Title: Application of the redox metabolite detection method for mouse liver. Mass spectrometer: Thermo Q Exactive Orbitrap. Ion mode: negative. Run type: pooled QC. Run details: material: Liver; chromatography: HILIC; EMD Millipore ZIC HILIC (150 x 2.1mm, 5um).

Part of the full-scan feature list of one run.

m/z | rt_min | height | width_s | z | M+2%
126.020 | 17.58 | 1.5e4 | 11 | - | -
105.056 | 17.61 | 2.0e4 | 54 | - | -
159.103 | 17.61 | 1.9e4 | 14 | - | -
179.056 | 17.61 | 1.6e4 | 14 | - | -
294.135 | 17.63 | 3.1e4 | 16 | - | -
83.014 | 17.63 | 1.9e4 | 71 | - | -
207.139 | 17.66 | 1.9e4 | 42 | - | -
191.020 | 17.66 | 1.9e4 | 6 | - | -
235.954 | 17.66 | 1.6e4 | 11 | - | -
267.233 | 17.66 | 1.6e4 | 9 | - | -
220.147 | 17.68 | 3.2e4 | 9 | - | -
141.019 | 17.68 | 1.6e4 | 20 | - | -
183.968 | 17.68 | 1.5e4 | 6 | - | -
114.020 | 17.71 | 2.4e4 | 136 | - | -
208.954 | 17.71 | 1.7e4 | 26 | - | -
428.826 | 17.71 | 1.5e4 | 6 | - | -
352.895 | 17.73 | 1.7e4 | 3 | - | -
249.171 | 17.73 | 1.7e4 | 5 | - | -
234.886 | 17.73 | 1.6e4 | 9 | - | -
299.888 | 17.73 | 1.5e4 | 6 | - | -
314.886 | 17.76 | 8.8e4 | 68 | - | -
156.909 | 17.76 | 7.8e4 | 51 | - | -
169.087 | 17.76 | 4.4e4 | 42 | - | -
160.910 | 17.76 | 2.7e4 | 42 | - | -
407.903 | 17.76 | 1.7e4 | 6 | - | -
162.093 | 17.78 | 1.8e4 | 14 | - | -
183.968 | 17.78 | 1.5e4 | 8 | - | -
464.991 | 17.78 | 1.5e4 | 12 | - | -
158.909 | 17.81 | 2.6e4 | 39 | - | -
236.174 | 17.81 | 1.6e4 | 15 | - | -
93.019 | 17.83 | 3.6e4 | 26 | - | -
145.087 | 17.83 | 1.8e4 | 29 | - | -
221.118 | 17.83 | 1.7e4 | 6 | - | -
208.954 | 17.83 | 1.7e4 | 8 | - | -
139.040 | 17.83 | 1.5e4 | 8 | - | -
165.997 | 17.86 | 1.7e4 | 18 | - | -
139.051 | 17.86 | 1.5e4 | 9 | - | -
96.977 | 17.88 | 6.0e4 | 21 | - | -
221.155 | 17.88 | 1.6e4 | 8 | - | -
163.113 | 17.88 | 1.6e4 | 12 | - | -
119.035 | 17.88 | 1.6e4 | 11 | - | -
252.944 | 17.91 | 2.3e4 | 3 | - | -
255.901 | 17.91 | 1.5e4 | 14 | - | -
157.909 | 17.93 | 2.1e4 | 30 | - | -
116.072 | 17.93 | 1.8e4 | 35 | - | -
96.985 | 17.93 | 1.8e4 | 35 | - | -
211.134 | 17.93 | 1.8e4 | 36 | - | -
149.061 | 17.96 | 1.9e4 | 26 | - | -
126.020 | 17.96 | 1.6e4 | 20 | - | -
266.929 | 17.96 | 1.5e4 | 9 | - | -
251.947 | 17.98 | 2.7e4 | 32 | - | -
125.061 | 17.98 | 2.1e4 | 24 | - | -
134.973 | 17.98 | 2.0e4 | 53 | - | -
227.129 | 17.98 | 1.6e4 | 8 | - | -
123.045 | 17.98 | 1.6e4 | 45 | - | -
225.150 | 17.98 | 1.6e4 | 9 | - | -
168.961 | 18.01 | 3.3e4 | 142 | - | -
116.035 | 18.01 | 2.0e4 | 106 | - | -
213.143 | 18.01 | 2.0e4 | 26 | - | -
336.868 | 18.03 | 4.0e4 | 99 | - | -
93.019 | 18.03 | 3.6e4 | 14 | - | -
176.942 | 18.03 | 3.4e4 | 134 | - | -
154.087 | 18.03 | 2.6e4 | 81 | - | -
159.103 | 18.03 | 2.4e4 | 27 | - | -
179.056 | 18.06 | 2.1e4 | 9 | - | -
133.066 | 18.06 | 2.0e4 | 15 | - | -
201.113 | 18.06 | 2.0e4 | 30 | - | -
94.030 | 18.06 | 1.8e4 | 39 | - | -
86.025 | 18.08 | 2.5e4 | 36 | - | -
288.895 | 18.08 | 2.3e4 | 21 | - | -
125.097 | 18.08 | 2.1e4 | 45 | - | -
183.968 | 18.08 | 1.8e4 | 14 | - | -
329.925 | 18.11 | 3.1e4 | 36 | - | -
232.937 | 18.11 | 2.5e4 | 8 | - | -
410.836 | 18.11 | 2.5e4 | 12 | - | -
408.900 | 18.11 | 1.8e4 | 6 | - | -
235.954 | 18.11 | 1.6e4 | 11 | - | -
96.988 | 18.11 | 1.6e4 | 14 | - | -
142.051 | 18.13 | 1.9e4 | 21 | - | -
123.009 | 18.13 | 1.9e4 | 62 | - | -
151.051 | 18.13 | 1.6e4 | 6 | - | -
138.942 | 18.13 | 1.5e4 | 9 | - | -
308.884 | 18.13 | 1.5e4 | 3 | - | -
225.150 | 18.13 | 1.5e4 | 5 | - | -
221.182 | 18.16 | 2.5e4 | 5 | - | -
93.019 | 18.18 | 3.3e4 | 23 | - | -
306.897 | 18.18 | 2.1e4 | 5 | - | -
199.134 | 18.21 | 2.1e4 | 6 | - | -
299.888 | 18.23 | 2.0e4 | 5 | - | -
158.909 | 18.23 | 1.9e4 | 11 | - | -
108.046 | 18.23 | 1.7e4 | 44 | - | -
255.901 | 18.23 | 1.7e4 | 18 | - | -
74.025 | 18.23 | 1.5e4 | 11 | - | -
96.977 | 18.26 | 6.5e4 | 6 | - | -
137.967 | 18.26 | 1.9e4 | 33 | - | -
96.009 | 18.28 | 2.2e4 | 17 | - | -
223.134 | 18.28 | 1.9e4 | 8 | - | -
191.020 | 18.28 | 1.7e4 | 14 | - | -
212.075 | 18.28 | 1.6e4 | 21 | - | -
354.879 | 18.31 | 5.8e4 | 104 | - | -
414.846 | 18.31 | 2.2e4 | 14 | - | -
141.056 | 18.31 | 2.0e4 | 35 | - | -
211.134 | 18.31 | 1.8e4 | 11 | - | -
213.143 | 18.31 | 1.8e4 | 50 | - | -
139.077 | 18.31 | 1.5e4 | 9 | - | -
138.942 | 18.34 | 2.2e4 | 21 | - | -
174.955 | 18.34 | 2.1e4 | 44 | - | -
112.999 | 18.34 | 1.9e4 | 51 | - | -
169.098 | 18.34 | 1.9e4 | 21 | - | -
94.030 | 18.34 | 1.5e4 | 6 | - | -
130.051 | 18.36 | 2.2e4 | 12 | - | -
223.077 | 18.36 | 1.7e4 | 26 | - | -
306.986 | 18.39 | 4.4e4 | 3 | - | -
350.870 | 18.39 | 3.5e4 | 6 | - | -
123.902 | 18.39 | 1.8e4 | 12 | - | -
166.023 | 18.39 | 1.8e4 | 42 | - | -
139.015 | 18.39 | 1.5e4 | 17 | - | -
154.948 | 18.41 | 8.5e4 | 84 | - | -
96.977 | 18.41 | 5.5e4 | 11 | - | -
323.874 | 18.41 | 1.6e4 | 6 | - | -
249.171 | 18.41 | 1.5e4 | 6 | - | -
332.897 | 18.44 | 3.4e4 | 51 | - | -
145.087 | 18.44 | 1.8e4 | 54 | - | -
126.020 | 18.44 | 1.8e4 | 32 | - | -
167.038 | 18.44 | 1.7e4 | 38 | - | -
119.050 | 18.44 | 1.5e4 | 9 | - | -
107.934 | 18.44 | 1.5e4 | 24 | - | -
254.221 | 18.44 | 1.5e4 | 11 | - | -
414.846 | 18.46 | 2.2e4 | 11 | - | -
163.113 | 18.46 | 1.6e4 | 18 | - | -
166.015 | 18.46 | 1.6e4 | 9 | - | -
299.888 | 18.46 | 1.5e4 | 7 | - | -
168.013 | 18.49 | 2.0e4 | 68 | - | -
162.093 | 18.49 | 1.7e4 | 29 | - | -
188.955 | 18.49 | 1.5e4 | 9 | - | -
208.954 | 18.54 | 2.2e4 | 91 | - | -
149.061 | 18.54 | 1.8e4 | 23 | - | -
179.056 | 18.54 | 1.8e4 | 12 | - | -
123.045 | 18.54 | 1.6e4 | 11 | - | -
236.105 | 18.54 | 1.5e4 | 6 | - | -
194.940 | 18.54 | 1.5e4 | 12 | - | -
154.972 | 18.56 | 2.4e4 | 81 | - | -
93.019 | 18.59 | 3.8e4 | 21 | - | -
163.040 | 18.59 | 1.8e4 | 9 | - | -
108.046 | 18.59 | 1.8e4 | 11 | - | -
130.096 | 18.59 | 1.6e4 | 8 | - | -
116.072 | 18.61 | 1.6e4 | 20 | - | -
278.882 | 18.61 | 1.6e4 | 8 | - | -
96.978 | 18.64 | 5.8e4 | 24 | - | -
299.045 | 18.64 | 2.3e4 | 11 | - | -
328.888 | 18.64 | 2.0e4 | 6 | - | -
292.916 | 18.64 | 1.7e4 | 9 | - | -
123.902 | 18.64 | 1.7e4 | 14 | - | -
405.846 | 18.64 | 1.5e4 | 5 | - | -
233.191 | 18.64 | 1.5e4 | 11 | - | -
169.098 | 18.66 | 2.0e4 | 17 | - | -
221.155 | 18.66 | 1.5e4 | 11 | - | -
143.035 | 18.69 | 2.5e4 | 66 | - | -
320.897 | 18.69 | 2.1e4 | 3 | - | -
352.870 | 18.69 | 1.8e4 | 6 | - | -
138.942 | 18.69 | 1.8e4 | 12 | - | -
140.035 | 18.69 | 1.8e4 | 47 | - | -
276.901 | 18.71 | 3.1e4 | 97 | - | -
158.976 | 18.71 | 1.8e4 | 8 | - | -
137.967 | 18.71 | 1.8e4 | 18 | - | -
160.910 | 18.71 | 1.5e4 | 12 | - | -
83.014 | 18.74 | 2.2e4 | 6 | - | -
220.936 | 18.74 | 1.9e4 | 14 | - | -
144.976 | 18.76 | 3.4e4 | 63 | - | -
238.128 | 18.76 | 1.9e4 | 4 | - | -
86.025 | 18.76 | 1.8e4 | 29 | - | -
280.207 | 18.76 | 1.7e4 | 5 | - | -
322.862 | 18.76 | 1.5e4 | 9 | - | -
94.030 | 18.76 | 1.5e4 | 8 | - | -
201.113 | 18.79 | 1.9e4 | 33 | - | -
125.097 | 18.79 | 1.5e4 | 27 | - | -
114.952 | 18.79 | 1.5e4 | 9 | - | -
416.854 | 18.81 | 1.7e4 | 24 | - | -
395.969 | 18.81 | 1.7e4 | 13 | - | -
143.916 | 18.81 | 1.5e4 | 9 | - | -
294.912 | 18.84 | 6.5e4 | 132 | - | -
169.087 | 18.84 | 3.5e4 | 139 | - | -
308.883 | 18.84 | 1.7e4 | 8 | - | -
273.883 | 18.84 | 1.7e4 | 6 | - | -
139.015 | 18.84 | 1.6e4 | 26 | - | -
265.164 | 18.84 | 1.5e4 | 3 | - | -
194.940 | 18.84 | 1.5e4 | 6 | - | -
227.071 | 18.86 | 1.9e4 | 17 | - | -
125.061 | 18.86 | 1.7e4 | 26 | - | -
207.139 | 18.86 | 1.6e4 | 9 | - | -
376.861 | 18.89 | 5.9e4 | 142 | - | -
151.077 | 18.89 | 2.2e4 | 12 | - | -
165.997 | 18.89 | 1.7e4 | 29 | - | -
123.009 | 18.91 | 2.7e4 | 17 | - | -
130.051 | 18.91 | 1.7e4 | 45 | - | -
396.961 | 18.91 | 1.6e4 | 5 | - | -
414.846 | 18.94 | 2.2e4 | 9 | - | -
130.087 | 18.94 | 2.0e4 | 104 | - | -
341.869 | 18.96 | 1.6e4 | 6 | - | -
344.878 | 18.99 | 2.2e4 | 4 | - | -
